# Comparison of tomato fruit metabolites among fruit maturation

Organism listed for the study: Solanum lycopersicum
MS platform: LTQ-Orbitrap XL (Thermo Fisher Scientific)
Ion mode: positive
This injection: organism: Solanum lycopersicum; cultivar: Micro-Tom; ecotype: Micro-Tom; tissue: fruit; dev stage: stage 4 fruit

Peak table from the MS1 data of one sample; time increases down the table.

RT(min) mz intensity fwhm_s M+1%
23.24 636.410 1.1e6 12 36
23.24 295.102 3.3e5 25 -
23.27 937.500 1.1e6 10 48
23.31 532.293 3.2e5 12 61
23.34 1046.553 4.3e5 12 51
23.44 466.264 1.2e6 13 23
23.44 102.091 6.5e5 31 -
23.63 314.139 4.7e5 13 21
23.88 680.437 3.2e5 12 43
24.04 1050.548 7.7e5 13 58
24.04 594.400 4.8e5 13 33
24.12 658.336 3.3e5 9 60
24.22 952.511 3.8e5 10 51
24.26 102.091 6.1e5 12 -
24.32 344.149 5.6e5 14 16
24.39 690.344 1.3e6 11 67
24.39 906.506 9.8e5 11 47
24.39 1362.654 7.7e5 11 65
24.39 415.321 4.0e5 11 32
24.39 457.155 3.4e5 17 18
24.39 871.469 3.2e5 18 45
24.43 102.091 5.4e5 13 -
24.43 295.102 4.6e5 18 12
24.53 873.485 3.6e5 26 49
24.73 289.071 6.3e5 13 17
24.82 1032.538 5.1e5 9 55
24.82 525.286 4.4e5 9 63
24.85 810.415 6.1e5 273 83
24.85 576.389 4.9e5 11 33
25.05 1063.532 2.0e6 12 54
25.05 1098.569 1.7e6 12 57
25.05 739.426 5.5e5 11 39
25.05 577.373 3.2e5 11 32
25.15 636.411 4.1e5 13 36
25.15 555.296 3.3e5 10 53
25.35 118.506 5.2e5 5 -
25.40 1102.090 1.4e6 19 -
25.42 741.442 4.8e6 17 45
25.42 579.389 3.0e6 16 39
25.42 1082.575 8.3e5 16 52
25.42 1092.071 3.1e5 16 109
25.45 1065.547 4.1e7 14 57
25.45 1074.061 3.7e6 16 116
25.45 118.395 2.8e6 8 10
25.45 1066.049 2.2e6 11 29
25.45 118.506 1.6e6 12 4
25.45 902.511 1.2e6 14 -
25.45 903.496 1.1e6 16 48
25.45 118.617 5.3e5 14 -
25.50 118.395 2.5e6 6 -
25.53 1100.584 8.4e6 22 66
25.53 1101.086 4.0e6 19 137
25.53 122.288 5.6e5 21 -
25.55 102.091 6.8e5 52 -
25.55 163.060 3.7e5 36 6
25.55 122.399 3.5e5 21 -
25.55 145.050 3.3e5 239 -
25.58 325.113 6.4e5 34 -
25.61 578.405 3.2e6 13 34
25.61 1034.553 2.5e6 10 53
25.61 526.293 2.1e6 11 55
25.61 295.102 5.7e5 11 12
25.61 416.352 4.9e5 23 29
25.61 457.155 4.7e5 13 20
25.71 900.495 4.0e5 12 47
25.80 902.511 3.7e6 12 51
25.80 460.272 5.2e5 12 51
25.92 1035.538 4.1e5 13 53
26.18 1049.553 3.3e5 19 57
26.24 903.495 2.1e6 14 49
26.48 102.091 6.0e5 24 -
26.51 696.192 3.0e6 14 37
26.51 679.166 8.1e5 14 39
26.51 499.123 7.8e5 14 27
26.51 517.134 6.6e5 14 29
26.71 807.345 4.0e5 12 39
26.81 102.091 5.7e5 32 -
26.95 1181.595 7.5e5 12 63
27.11 807.345 9.1e5 12 43
27.11 753.406 5.1e5 10 44
27.11 645.292 4.8e5 12 37
27.21 102.091 5.8e5 27 -
27.24 1048.569 4.7e5 12 52
27.24 533.301 4.1e5 14 55
27.24 592.421 4.0e5 14 36
27.63 918.506 3.8e5 14 48
27.70 102.091 5.1e5 16 -
28.14 273.076 2.4e7 15 16
28.14 569.102 3.8e5 14 32
28.14 368.021 3.1e5 15 14
28.26 273.080 3.4e5 20 -
28.43 102.091 5.1e5 22 -
28.74 102.091 5.3e5 17 -
29.10 102.091 5.4e5 22 -
29.30 102.091 5.4e5 27 -
29.59 244.191 5.1e5 14 14
29.79 102.091 5.2e5 8 -
29.92 102.091 4.6e5 14 -
30.15 102.091 5.0e5 10 -
30.64 102.091 5.0e5 10 -
